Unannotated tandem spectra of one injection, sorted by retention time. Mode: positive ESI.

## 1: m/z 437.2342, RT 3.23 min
mz,intensity
437.238,100
353.116,58
282.905,53
308.828,46
333.179,46
205.889,45
250.841,44
435.218,44
406.867,39
173.084,38
419.240,38
193.034,37
333.874,35
243.017,25
237.958,16

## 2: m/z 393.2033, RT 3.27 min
mz,intensity
180.232,100
280.870,82
252.126,75
149.025,57
128.066,51
286.913,51
317.071,40
205.079,31
150.147,22

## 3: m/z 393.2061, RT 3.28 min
mz,intensity
393.209,100
308.860,27
312.860,23
232.868,20
250.186,20
286.977,20
314.891,20
370.886,17
233.296,15
326.144,12
371.300,3

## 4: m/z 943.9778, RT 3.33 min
mz,intensity
353.117,100
559.664,38
628.990,37
795.035,37
291.109,34
503.039,32
469.198,31
787.929,29
845.602,29
651.780,27
635.055,26
682.702,22
519.795,20
577.762,20
688.753,20
841.440,20
454.922,20
402.886,19
711.815,18
491.879,17
354.861,12

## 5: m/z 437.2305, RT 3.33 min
mz,intensity
344.400,100
183.043,78
277.127,69
239.893,67
190.100,64
218.191,62
140.053,61
133.050,56
245.059,56
415.812,55
286.047,53
149.071,52
317.851,31

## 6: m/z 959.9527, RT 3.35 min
mz,intensity
353.118,100
754.667,55
509.739,50
543.139,47
477.903,41
740.107,40
516.913,38
652.542,38
680.208,38
493.704,37
657.723,37
160.169,36
402.862,34
470.803,34
480.810,34
715.526,34
699.676,33
149.015,32
957.989,31
684.815,30
353.125,29
613.903,29

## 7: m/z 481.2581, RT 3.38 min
mz,intensity
481.265,100
444.766,22
472.294,21
479.240,20
359.050,18
332.961,18
362.357,16
275.007,15
158.932,15
412.927,15
373.155,14
406.996,13
190.874,13
478.186,12
446.770,11
334.383,8
326.392,8
216.978,5
327.324,5
376.233,5
353.120,4
445.933,4

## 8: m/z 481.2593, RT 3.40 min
mz,intensity
481.265,100
295.102,43
412.147,40
403.430,37
196.997,35
126.062,34
353.124,32
381.234,32
167.959,30
312.132,30
386.791,29
288.946,28
323.085,28
349.245,27
228.879,26
379.956,26
479.249,25
464.262,23
278.760,20
343.987,20
420.795,20
364.315,8

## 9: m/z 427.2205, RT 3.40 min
mz,intensity
241.087,100
340.156,85
297.951,47
255.096,38
189.050,32
282.119,29
350.101,29
185.098,27
277.091,26
191.018,24
283.090,24
295.845,24
284.109,23
285.032,22
336.874,22
282.936,21
284.338,21
281.057,21
296.002,19
339.975,18
250.946,10

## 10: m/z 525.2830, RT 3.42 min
mz,intensity
398.985,100
386.889,93
112.958,80
240.890,79
337.853,77
388.069,75
107.973,73
274.902,73
314.853,73
258.986,71
319.945,71
253.915,68
443.206,68
168.189,66
200.916,66
134.997,62
351.887,61
461.197,61
229.925,59
444.229,59
214.039,54
356.141,46

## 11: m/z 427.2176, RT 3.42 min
mz,intensity
241.089,100
255.102,40
282.106,25
366.270,24
182.941,23
269.726,23
251.069,22
283.120,22
284.095,22
355.833,21
306.974,20
274.945,19
211.021,19
403.790,18
261.194,14
241.839,11
213.949,10
157.098,7

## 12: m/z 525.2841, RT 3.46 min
mz,intensity
299.106,100
257.084,89
229.080,78
340.147,62
107.973,58
309.210,53
443.224,51
341.179,50
416.237,50
378.030,49
381.082,49
283.096,46
101.108,45
341.102,45
428.258,44
316.862,43
122.054,42
358.157,41
144.885,39
409.062,39
409.433,39
443.218,38

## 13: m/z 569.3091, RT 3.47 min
mz,intensity
110.047,100
215.062,85
353.116,73
338.007,68
521.167,67
136.972,65
406.004,57
566.423,57
318.898,55
283.914,38
104.010,35
560.522,35

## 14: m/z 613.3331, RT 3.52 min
mz,intensity
231.049,100
341.238,98
433.840,88
497.030,84
520.830,78
354.887,76
355.191,75
387.084,75
370.085,73
353.119,71
391.026,71
223.068,67
507.813,67
565.987,67
569.558,67
417.042,55
569.339,53
473.778,51
475.964,49
474.775,27
472.878,25

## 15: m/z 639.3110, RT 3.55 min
mz,intensity
309.197,100
310.203,39
353.105,12
353.132,7
311.205,7
569.183,6
223.068,6
433.065,6
350.119,5
110.095,5
241.186,5
289.254,5
368.972,5
503.074,4
242.731,4
144.085,4
553.930,4
252.996,4
404.794,4

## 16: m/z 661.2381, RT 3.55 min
mz,intensity
314.106,100
286.106,84
353.108,69
194.047,65
258.108,58
314.086,56
128.099,54
245.100,52
241.053,51
124.076,49
314.100,48
127.083,47
310.197,47
659.382,45
244.060,44
372.121,44
409.094,44
650.358,44
547.005,43
277.133,42
309.210,42
332.137,42

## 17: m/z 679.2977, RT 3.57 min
mz,intensity
307.180,100
371.118,48
389.129,48
369.101,38
373.118,27
349.929,24
234.123,22
308.188,21
310.222,20
390.120,20
531.999,20
380.961,19
399.121,19
460.141,19
305.173,19
372.125,18
341.804,17
182.096,17
487.031,17
353.106,16
393.146,16
309.193,16

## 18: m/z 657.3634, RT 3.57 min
mz,intensity
657.365,100
155.089,47
314.089,41
523.399,41
339.982,39
370.859,39
466.438,37
269.033,36
487.795,35
497.687,34
500.168,33
470.854,31
353.112,31
135.002,30
495.851,30
440.795,26
355.115,26
481.761,25
280.920,21
516.068,20
353.946,17
483.720,9

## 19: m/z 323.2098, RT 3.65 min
mz,intensity
158.093,100
121.023,94
186.106,91
152.108,87
176.791,87
266.168,87
267.146,83
184.108,79
122.096,74
153.110,72
193.078,70
194.100,70
275.146,68
151.107,66
150.091,62
212.130,58
123.108,57
180.087,57
213.140,57
223.125,55
149.076,47
249.149,43

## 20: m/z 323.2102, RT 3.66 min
mz,intensity
152.107,100
172.117,74
216.923,67
223.140,55
158.098,54
277.180,54
145.088,46
305.212,45
224.179,44
167.083,43
178.114,39
135.071,37
137.082,37
236.150,37
173.113,35
212.136,35
186.843,33
285.277,29
144.086,28
176.064,28
219.109,28
225.842,25

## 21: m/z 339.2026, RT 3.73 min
mz,intensity
158.095,100
134.097,45
172.113,34
270.138,33
143.081,32
168.928,30
201.117,30
148.113,30
164.074,28
177.061,27
108.078,25
180.106,25
197.106,25
235.103,25
156.080,24
289.177,24
187.036,24
146.102,22
159.103,22
170.101,22
117.060,21
144.082,21

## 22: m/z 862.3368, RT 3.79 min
mz,intensity
449.207,100
220.097,55
452.110,41
450.212,36
448.897,15
422.101,12
563.929,12
451.908,12
240.050,11
305.080,11
384.918,11
449.257,11
675.668,11
226.886,10
315.315,10
452.700,10
529.826,10
387.417,10
452.209,10
266.275,10
454.103,9
742.073,9

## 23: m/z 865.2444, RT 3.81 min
mz,intensity
220.098,100
449.208,91
452.109,74
453.115,39
450.203,32
451.203,26
454.113,26
422.097,25
222.106,23
454.052,23
253.300,19
472.208,19
423.107,18
460.441,18
526.181,18
452.209,18
634.820,18
666.867,18
287.018,17
401.805,17
221.105,16
299.374,16

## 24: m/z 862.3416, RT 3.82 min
mz,intensity
449.205,100
450.209,52
220.098,21
452.110,16
451.212,12
126.980,10
258.947,9
450.119,9
252.847,9
303.119,9
435.434,9
315.775,8
280.020,8
221.101,8
351.812,8
450.526,8
717.280,8
310.089,7
448.779,7
339.989,7
389.022,7
422.079,7

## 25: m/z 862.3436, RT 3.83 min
mz,intensity
449.205,100
450.210,23
451.202,11
452.111,10
404.054,7
449.462,7
451.452,7
452.120,6
107.963,6
305.083,6
451.236,6
434.189,6
232.006,6
452.155,5
453.098,5
220.093,5
619.696,5
632.620,5
700.134,5
422.110,5
463.117,5
452.916,5

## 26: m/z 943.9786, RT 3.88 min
mz,intensity
780.728,100
107.965,87
288.764,75
377.168,67
864.851,64
632.815,62
733.290,60
515.855,58
253.072,49
489.789,47
546.977,47
558.794,45
465.111,44
618.245,44
447.208,42
838.390,40
741.841,31
516.353,25
473.138,18
851.847,9

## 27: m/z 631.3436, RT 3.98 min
mz,intensity
449.208,100
450.213,64
544.792,21
263.137,21
558.912,21
385.231,20
364.972,19
131.070,18
412.115,18
444.921,18
449.969,18
452.201,18
452.298,16
465.103,16
288.929,16
421.317,16
391.168,15
405.804,15
286.809,15
453.942,14
459.194,14
303.064,13

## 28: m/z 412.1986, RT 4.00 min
mz,intensity
273.128,100
245.127,92
191.119,65
222.091,55
353.098,52
124.070,42
160.078,42
396.147,41
355.719,40
156.951,37
281.114,37
130.999,36
281.067,36
154.982,35
260.898,34
269.997,34
334.095,33
220.100,31
191.017,30
211.074,30
306.050,30
313.180,30

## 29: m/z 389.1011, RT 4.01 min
mz,intensity
387.109,100
223.990,31
238.007,22
138.093,20
221.992,19
236.008,17
209.123,14
181.088,13
109.066,12
195.115,9
248.005,9
169.091,9
146.096,8
134.099,8
262.022,8
144.078,8
182.096,8
159.097,8
131.070,7
289.009,7
149.027,7
354.060,7

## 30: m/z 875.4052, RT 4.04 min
mz,intensity
449.206,100
450.207,39
451.211,18
192.246,10
454.884,10
306.096,9
433.232,9
638.788,8
452.218,8
167.119,8
305.098,7
355.210,7
584.571,7
449.994,7
640.257,7
415.025,7
660.110,6
733.969,6
95.032,6
260.895,6
705.765,6
429.095,6

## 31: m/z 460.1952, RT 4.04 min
mz,intensity
121.065,100
225.086,18
122.068,15
387.109,12
259.185,11
276.965,11
221.967,10
342.854,9
300.895,9
349.226,9
286.105,7
333.143,7

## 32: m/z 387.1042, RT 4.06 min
mz,intensity
387.109,100
236.008,50
221.992,46
136.077,38
223.991,36
238.006,36
143.073,29
209.122,28
222.994,28
138.088,26
138.105,26
263.035,20
287.998,20
169.087,19
226.123,19
146.092,19
187.963,19
279.175,19
279.844,18
146.107,18
166.944,18
182.099,18

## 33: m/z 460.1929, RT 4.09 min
mz,intensity
121.063,100
122.067,23
241.094,22
128.063,19
314.060,17
374.143,17
166.803,17
339.941,16
275.086,15
304.864,15
280.910,14
317.918,14
256.111,14
231.106,14
292.683,14
294.043,14
314.074,13
445.294,13
353.063,10
446.139,6

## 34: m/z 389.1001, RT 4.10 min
mz,intensity
389.105,100
161.062,61
387.105,59
232.977,56
223.982,55
358.040,51
149.021,48
163.924,46
137.082,45
135.101,42
238.007,42
225.157,40
340.074,40
192.884,39
326.018,39
124.106,38
387.237,36
316.079,34
337.103,34
194.105,33
373.228,33
274.001,32

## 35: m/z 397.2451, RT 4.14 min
mz,intensity
397.249,100
144.080,37
321.198,34
224.152,25
131.095,23
180.082,21
156.089,20
168.080,20
186.131,19
330.076,19
248.022,19
306.880,19
167.073,18
108.083,18
157.093,18
180.846,18
312.058,17
263.173,17
306.172,17
121.097,16
146.049,16
160.981,16

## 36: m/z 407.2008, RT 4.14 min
mz,intensity
271.106,100
158.070,69
228.077,58
291.133,56
227.994,53
181.085,51
320.143,51
238.117,49
214.074,48
278.115,44
156.948,43
241.091,42
260.066,42
306.197,42
351.218,42
260.162,41
294.043,41
355.145,40
193.080,38
258.995,35
203.074,34
249.098,34

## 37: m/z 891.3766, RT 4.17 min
mz,intensity
465.180,100
466.179,91
449.212,43
457.305,24
637.855,24
218.261,22
288.935,22
429.852,21
662.852,20
451.200,20
463.031,20
789.845,20
114.052,19
272.333,19
404.429,19
861.113,19
330.919,17
645.114,17
427.993,17
651.174,17
148.932,16
207.050,16

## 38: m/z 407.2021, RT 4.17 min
mz,intensity
241.087,100
340.148,73
235.095,60
330.365,55
210.146,49
278.121,44
283.119,44
221.063,43
121.069,39
240.071,38
213.087,37
255.102,37
277.047,37
174.177,35
243.879,35
364.181,35
198.099,33
291.115,33
132.078,32
249.120,32
341.234,32
320.139,30

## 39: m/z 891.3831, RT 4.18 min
mz,intensity
465.181,100
466.173,64
467.171,63
188.110,47
653.279,33
449.178,32
626.322,31
260.066,30
424.378,30
479.174,29
601.733,29
362.129,28
877.638,28
562.903,27
548.523,26
736.693,26
450.213,25
334.029,24
346.908,24
470.016,24
467.810,23
651.271,22

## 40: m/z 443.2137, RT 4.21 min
mz,intensity
340.158,100
241.085,58
283.096,58
255.101,41
242.089,30
282.111,26
341.156,17
256.102,14
257.125,10
189.061,9
382.147,9
108.958,9
114.096,9
257.843,9
189.099,9
296.139,8
213.093,8
212.875,8
276.292,8
201.040,8
212.144,8
120.103,7

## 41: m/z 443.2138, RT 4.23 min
mz,intensity
340.157,100
242.093,95
241.089,80
283.095,79
255.105,62
205.096,40
338.395,40
339.142,40
182.077,38
213.099,38
212.060,34
312.048,34
338.241,34
286.084,32
340.007,32
294.047,32
230.919,30
342.169,29
355.187,27
195.105,26
282.105,26
355.134,26

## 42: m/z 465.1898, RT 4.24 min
mz,intensity
362.137,100
275.159,77
278.916,71
268.100,69
294.057,69
308.877,69
254.937,68
385.111,68
231.061,65
239.034,62
291.037,60
273.073,57
367.131,55
463.199,52
295.075,51
278.049,49
313.057,46
236.028,45
312.055,45
363.138,45
330.064,42
361.138,42

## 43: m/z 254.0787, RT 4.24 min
mz,intensity
208.077,100
161.826,62
254.081,60
184.075,58
175.815,56
179.082,56
154.076,53
170.099,53
180.079,53
192.070,51
196.076,51
225.082,51
169.054,50
179.063,50
181.065,50
212.069,49
133.048,43
190.056,43
213.053,43
236.068,43
104.053,42
139.056,41

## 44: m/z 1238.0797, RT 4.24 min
mz,intensity
260.071,100
943.990,79
759.459,26
158.962,24
761.050,24
914.257,22
211.047,22
317.095,21
356.877,20
772.989,20
861.044,20
665.043,19
692.906,19
479.192,18
568.974,18
799.784,18
203.074,17
278.069,17
261.081,17
495.191,17
374.914,17
432.875,17

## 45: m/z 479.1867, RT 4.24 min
mz,intensity
221.091,100
147.892,36
241.087,30
239.271,30
148.168,28
334.037,28
222.083,27
268.009,27
174.036,26
476.138,25
312.054,25
305.132,24
350.868,24
261.072,24
238.010,23
276.038,23
146.022,22
220.992,21
374.698,20
375.743,20
265.042,20
370.001,19

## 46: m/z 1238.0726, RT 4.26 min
mz,intensity
260.068,100
943.998,74
261.072,59
278.085,46
211.050,45
944.055,43
641.809,42
202.862,40
607.833,36
986.367,36
155.851,35
339.072,35
555.248,35
789.892,32
944.981,32
947.975,31
250.167,29
329.235,29
340.048,29
788.801,29
1186.747,29
663.771,28

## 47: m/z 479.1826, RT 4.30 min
mz,intensity
339.182,100
246.888,88
233.031,84
205.789,83
221.095,71
185.043,69
334.361,69
401.118,69
276.051,66
310.909,66
304.138,62
324.037,53
288.821,52
291.041,28

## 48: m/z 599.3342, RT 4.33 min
mz,intensity
429.236,100
283.104,84
469.161,59
469.176,50
442.791,50
302.897,46
171.115,45
294.043,44
430.230,38
340.154,38
340.059,35
127.119,32
493.080,32
172.025,32
398.154,32
126.091,30
255.105,29
538.280,29
490.781,28
488.781,26
241.084,25
341.179,25

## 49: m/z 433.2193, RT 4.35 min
mz,intensity
346.149,100
247.090,47
346.656,41
340.656,34
297.120,33
340.154,26
198.091,23
261.094,20
318.132,20
268.096,20
288.111,19
124.077,18
165.075,18
317.136,18
100.082,18
254.087,18
304.134,17
389.678,17
233.077,16
233.097,16
275.105,16
278.873,16

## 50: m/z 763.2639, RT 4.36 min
mz,intensity
469.172,100
470.175,28
471.190,17
539.093,12
400.844,11
472.199,10
128.952,10
439.030,9
445.324,9
747.065,9
475.080,9
507.244,9
350.071,8
213.099,8
211.085,8
446.005,8
687.015,8
341.135,7
360.904,7
449.872,7
478.038,7
315.231,7

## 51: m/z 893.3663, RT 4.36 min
mz,intensity
447.191,100
448.192,72
469.178,65
449.198,24
470.173,21
534.178,19
791.218,18
191.125,17
282.046,17
494.802,16
417.372,14
269.964,14
472.173,14
395.201,13
650.079,13
282.126,13
450.197,13
486.167,13
390.916,12
715.974,12
792.529,12
760.996,12

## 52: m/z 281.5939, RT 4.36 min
mz,intensity
261.076,100
146.062,72
178.045,65
218.050,57
260.073,53
189.104,52
243.074,52
206.065,51
209.112,51
149.069,50
228.042,50
231.070,50
252.085,50
249.084,49
201.061,47
208.054,46
222.071,46
198.066,45
217.057,45
261.045,44
273.046,44
101.979,43

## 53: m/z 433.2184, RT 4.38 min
mz,intensity
297.124,100
247.089,78
233.092,64
254.099,54
346.151,45
317.129,39
340.659,39
346.658,39
401.318,39
147.066,38
304.134,38
211.091,37
274.334,37
179.074,33
390.165,33
135.011,33
261.104,32
235.942,31
268.889,31
361.161,31
318.124,30
268.087,29

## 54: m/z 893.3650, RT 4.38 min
mz,intensity
447.194,100
469.176,37
448.199,32
470.174,15
584.109,11
446.863,9
420.382,8
549.886,7
306.709,7
355.705,7
361.695,7
447.374,7
147.070,7
340.103,7
161.153,7
189.102,7
466.168,6
633.872,6
184.121,6
250.268,6
228.169,6
548.157,6

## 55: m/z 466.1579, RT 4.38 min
mz,intensity
211.082,100
261.088,66
346.123,36
316.129,35
411.106,30
252.174,29
440.240,29
230.079,28
353.191,28
212.092,27
390.983,27
111.960,26
213.103,26
416.214,26
168.049,24
357.434,24
132.076,24
200.076,23
347.139,23
252.072,22
188.094,21
189.111,21

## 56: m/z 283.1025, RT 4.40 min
mz,intensity
227.078,100
247.063,95
252.077,92
243.069,89
261.084,82
273.044,76
226.057,75
269.049,75
197.059,71
143.878,68
146.066,62
270.091,62
255.043,59
209.048,58
217.080,58
205.059,57
229.084,56
233.074,56
199.058,55
175.048,54
193.058,54
205.087,54

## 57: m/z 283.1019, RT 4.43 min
mz,intensity
189.100,100
261.082,65
243.076,53
224.087,53
252.078,52
273.048,47
240.077,47
249.083,42
259.034,40
261.043,40
269.048,37
202.020,37
262.040,36
227.079,36
169.057,34
134.861,34
190.036,33
241.088,32
115.866,31
200.045,31
126.935,31
224.071,31

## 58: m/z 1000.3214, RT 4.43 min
mz,intensity
469.174,100
470.176,41
471.179,12
554.146,12
468.930,8
387.852,7
485.144,7
209.126,7
415.836,7
345.727,7
540.142,7
553.213,7
469.250,6
426.163,6
430.282,6
468.004,6
235.077,6
439.078,6
570.132,5
467.406,5
472.185,5
553.172,5

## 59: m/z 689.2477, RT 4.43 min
mz,intensity
466.167,100
466.668,91
469.179,86
468.678,39
447.211,38
454.030,31
530.155,31
193.058,27
467.681,27
467.159,26
631.068,26
316.946,25
469.137,25
245.103,24
549.162,24
470.163,23
525.177,22
355.048,22
471.174,22
530.073,22
468.176,21
485.149,21

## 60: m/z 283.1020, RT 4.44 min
mz,intensity
199.072,100
189.102,67
269.042,60
191.116,58
214.060,52
146.062,50
190.097,48
176.069,43
178.023,43
218.041,43
240.087,43
152.063,43
134.037,42
158.037,42
224.033,41
247.082,40
238.096,39
270.092,39
173.016,39
227.055,39
135.125,38
202.023,38

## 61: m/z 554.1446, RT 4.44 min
mz,intensity
469.171,100
470.198,37
438.154,30
199.109,24
261.133,24
330.945,23
495.284,22
509.128,22
106.855,19
349.166,19
204.031,18
479.100,18
254.089,17
451.942,17
466.168,17
211.085,17
345.046,16
386.889,16
116.909,16
471.183,15
454.922,13
488.231,13

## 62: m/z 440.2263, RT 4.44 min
mz,intensity
353.665,100
353.160,69
254.095,58
261.104,49
304.127,48
347.669,42
396.698,42
311.145,40
347.166,33
281.728,27
324.141,26
304.215,25
240.090,24
354.168,24
275.099,23
121.078,22
139.063,22
290.115,22
236.168,21
275.711,21
177.087,19
308.028,19

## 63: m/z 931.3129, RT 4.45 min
mz,intensity
469.179,100
485.145,58
471.180,29
487.179,27
483.177,25
470.176,23
107.967,21
485.065,20
486.145,20
670.067,20
466.658,19
243.113,18
908.723,17
299.891,17
355.037,17
787.885,17
761.056,16
336.081,16
271.172,15
584.378,15
481.399,15
703.962,15

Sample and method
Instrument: maXis
Method: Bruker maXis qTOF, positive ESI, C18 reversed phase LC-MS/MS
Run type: standard
Material: natural product library compound MLS000876987
Project: NIH Natural Products Library
Accession: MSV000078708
